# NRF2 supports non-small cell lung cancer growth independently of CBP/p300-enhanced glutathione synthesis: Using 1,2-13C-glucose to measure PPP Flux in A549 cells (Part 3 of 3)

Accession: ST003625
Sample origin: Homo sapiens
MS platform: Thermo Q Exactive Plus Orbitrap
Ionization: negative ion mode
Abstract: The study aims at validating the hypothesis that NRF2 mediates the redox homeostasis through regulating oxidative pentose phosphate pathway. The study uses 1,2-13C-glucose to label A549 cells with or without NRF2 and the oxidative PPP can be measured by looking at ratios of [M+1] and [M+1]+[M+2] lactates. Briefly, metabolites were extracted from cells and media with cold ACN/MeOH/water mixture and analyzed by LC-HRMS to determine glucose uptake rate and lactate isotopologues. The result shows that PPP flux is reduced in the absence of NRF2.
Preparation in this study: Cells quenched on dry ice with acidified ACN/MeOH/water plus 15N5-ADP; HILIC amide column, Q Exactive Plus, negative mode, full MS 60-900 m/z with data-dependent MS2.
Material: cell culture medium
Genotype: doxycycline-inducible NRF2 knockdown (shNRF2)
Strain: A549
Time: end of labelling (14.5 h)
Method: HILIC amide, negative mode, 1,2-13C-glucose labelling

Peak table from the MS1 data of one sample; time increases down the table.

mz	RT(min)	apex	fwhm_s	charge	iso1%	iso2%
119.016	7.57	3.4e6	2	-	-	-
94.979	7.58	1.8e6	3	-	-	-
117.928	7.58	2.7e6	2	-	-	-
179.037	7.59	2.9e6	24	-	-	-
60.016	7.61	1.3e7	2	-	-	-
61.017	7.61	5.1e6	1	-	-	-
141.016	7.62	5.0e6	3	-	-	-
60.016	7.62	1.3e7	4	-	-	-
61.017	7.63	5.3e6	5	-	-	-
94.979	7.63	1.7e6	2	1	3	-
61.987	7.65	2.1e7	5	-	-	-
60.016	7.65	1.3e7	1	-	-	-
117.928	7.65	2.8e6	4	-	-	-
119.016	7.65	3.6e6	5	-	-	-
134.046	7.65	2.0e6	14	-	-	-
60.016	7.69	1.3e7	1	-	-	-
119.016	7.69	3.5e6	2	-	-	-
61.987	7.70	2.0e7	3	-	-	-
60.016	7.70	1.3e7	2	-	-	-
119.016	7.70	3.6e6	1	-	-	-
61.987	7.71	1.9e7	2	-	-	-
61.017	7.72	4.8e6	1	-	-	-
60.016	7.73	1.3e7	2	1	1	-
61.017	7.73	5.6e6	11	-	-	-
94.979	7.74	1.7e6	3	-	-	-
61.987	7.75	2.0e7	3	-	-	-
94.979	7.77	1.7e6	3	-	-	-
60.016	7.78	1.3e7	2	-	-	-
119.016	7.78	3.5e6	5	-	-	-
141.016	7.78	4.8e6	1	-	-	-
117.928	7.78	2.8e6	14	-	-	-
61.987	7.80	2.1e7	3	-	-	-
141.016	7.80	5.0e6	3	-	-	-
61.987	7.82	2.1e7	4	-	-	-
60.016	7.83	1.3e7	4	1	1	-
119.016	7.84	3.7e6	4	-	-	-
94.979	7.84	1.7e6	5	-	-	-
141.016	7.85	5.2e6	1	-	-	-
61.987	7.85	2.0e7	1	-	-	-
134.046	7.85	1.7e6	3	-	-	-
61.987	7.87	1.9e7	1	-	-	-
141.016	7.88	5.1e6	2	-	-	-
60.016	7.89	1.3e7	2	-	-	-
61.987	7.92	2.0e7	2	-	-	-
119.016	7.92	3.7e6	5	-	-	-
134.046	7.92	1.7e6	3	-	-	-
141.016	7.93	5.3e6	2	-	-	-
61.987	7.95	2.1e7	4	-	-	-
119.016	7.95	3.6e6	3	-	-	-
61.017	7.96	5.5e6	5	-	-	-
94.979	7.96	1.8e6	6	-	-	-
141.016	7.97	5.3e6	2	-	-	-
141.016	7.98	5.4e6	1	-	-	-
